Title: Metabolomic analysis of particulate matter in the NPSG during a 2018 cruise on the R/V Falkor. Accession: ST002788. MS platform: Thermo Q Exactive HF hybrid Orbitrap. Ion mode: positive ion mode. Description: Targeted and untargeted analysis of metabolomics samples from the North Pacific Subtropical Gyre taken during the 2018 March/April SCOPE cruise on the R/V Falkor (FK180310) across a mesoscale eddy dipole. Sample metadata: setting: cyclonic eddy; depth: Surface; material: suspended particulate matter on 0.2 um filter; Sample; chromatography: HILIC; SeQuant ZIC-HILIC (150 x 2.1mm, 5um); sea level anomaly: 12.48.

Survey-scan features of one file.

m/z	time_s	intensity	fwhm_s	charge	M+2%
684.796	1250	2.2e5	10	-	-
531.816	1250	2.0e5	16	-	-
776.766	1250	1.8e5	28	-	-
798.749	1250	1.5e5	43	-	-
820.731	1250	1.4e5	12	-	-
213.939	1251	2.1e5	44	-	-
715.798	1251	1.6e5	27	-	-
425.853	1251	1.4e5	69	-	-
139.095	1251	1.4e5	7	-	-
761.293	1251	1.2e5	8	-	-
547.832	1251	1.0e5	5	-	-
129.031	1252	1.9e5	4	-	-
80.954	1252	1.8e5	12	-	-
642.805	1252	1.3e5	8	-	-
112.087	1253	1.5e5	15	-	-
567.843	1253	1.4e5	6	-	-
194.118	1253	1.4e5	12	-	-
609.834	1254	2.7e5	10	-	-
673.806	1254	2.5e5	7	-	-
82.538	1254	2.2e5	19	-	-
631.815	1254	1.8e5	12	-	-
531.834	1254	1.8e5	23	-	-
874.805	1254	1.4e5	10	-	-
852.762	1254	1.3e5	6	-	-
357.860	1256	8.5e4	9	-	-
748.772	1256	1.3e5	10	-	-
620.797	1256	1.2e5	6	-	-
856.269	1256	1.2e5	6	-	-
838.767	1257	2.5e5	19	-	-
671.834	1257	2.4e5	48	-	-
582.339	1257	1.1e5	12	-	-
736.310	1257	1.0e5	7	-	-
80.050	1258	1.8e5	13	-	-
660.779	1258	1.2e5	11	-	-
359.895	1258	9.4e4	8	-	-
866.724	1259	1.7e5	10	-	-
94.547	1260	2.2e5	25	-	-
865.785	1260	1.9e5	13	-	-
118.065	1260	1.3e5	19	-	-
227.325	1261	2.1e5	8	-	-
736.748	1261	2.0e5	19	-	-
842.711	1261	1.3e5	9	-	-
398.846	1261	1.1e5	20	-	-
757.789	1262	2.5e5	11	-	-
841.770	1262	1.4e5	6	-	-
877.748	1263	2.1e5	12	-	-
846.748	1263	2.1e5	12	-	-
129.031	1263	2.0e5	15	-	-
784.744	1263	1.8e5	11	-	-
128.877	1263	1.7e5	21	-	-
360.922	1263	1.8e5	12	-	-
532.834	1263	1.7e5	41	-	-
684.797	1263	1.7e5	12	-	-
635.322	1263	1.6e5	12	-	-
820.729	1263	1.2e5	6	-	-
600.814	1264	1.9e5	12	-	-
359.895	1264	1.6e5	6	-	-
123.100	1264	1.2e5	11	-	-
111.040	1265	1.5e5	16	-	-
889.745	1265	1.4e5	11	-	-
510.852	1266	2.6e5	39	-	-
792.795	1266	1.7e5	8	-	-
730.295	1266	1.3e5	4	-	-
613.840	1266	1.3e5	10	-	-
249.965	1266	1.0e5	8	-	-
275.940	1267	2.1e5	62	-	-
421.870	1267	1.7e5	19	-	-
571.348	1267	1.3e5	9	-	-
248.931	1268	2.1e5	40	-	-
88.076	1268	1.3e5	5	-	-
233.991	1268	1.1e5	9	-	-
171.099	1269	1.9e5	29	-	-
253.962	1269	1.9e5	42	-	-
809.800	1269	1.6e5	8	-	-
695.789	1269	1.3e5	9	-	-
664.787	1269	1.2e5	5	-	-
841.771	1270	2.6e5	8	-	-
761.795	1270	2.4e5	33	-	-
750.304	1270	2.3e5	25	-	-
783.777	1270	1.9e5	49	-	-
227.321	1271	2.4e5	29	-	-
514.834	1271	2.2e5	45	-	-
761.294	1271	1.2e5	7	-	-
780.836	1271	2.2e5	20	-	-
719.303	1271	2.1e5	24	-	-
210.943	1271	1.3e5	8	-	-
73.077	1271	1.2e5	11	-	-
61.975	1272	1.1e5	6	-	-
128.846	1273	2.1e5	18	-	-
227.325	1274	2.5e5	19	-	-
877.748	1274	2.4e5	18	-	-
799.780	1274	1.9e5	13	-	-
721.778	1275	2.7e5	30	-	-
765.742	1275	2.1e5	6	-	-
399.874	1275	2.1e5	16	-	-
186.957	1275	2.0e5	20	-	-
586.786	1275	1.2e5	7	-	-
477.845	1276	2.6e5	20	-	-
666.322	1276	2.3e5	41	-	-
773.756	1276	2.2e5	40	-	-
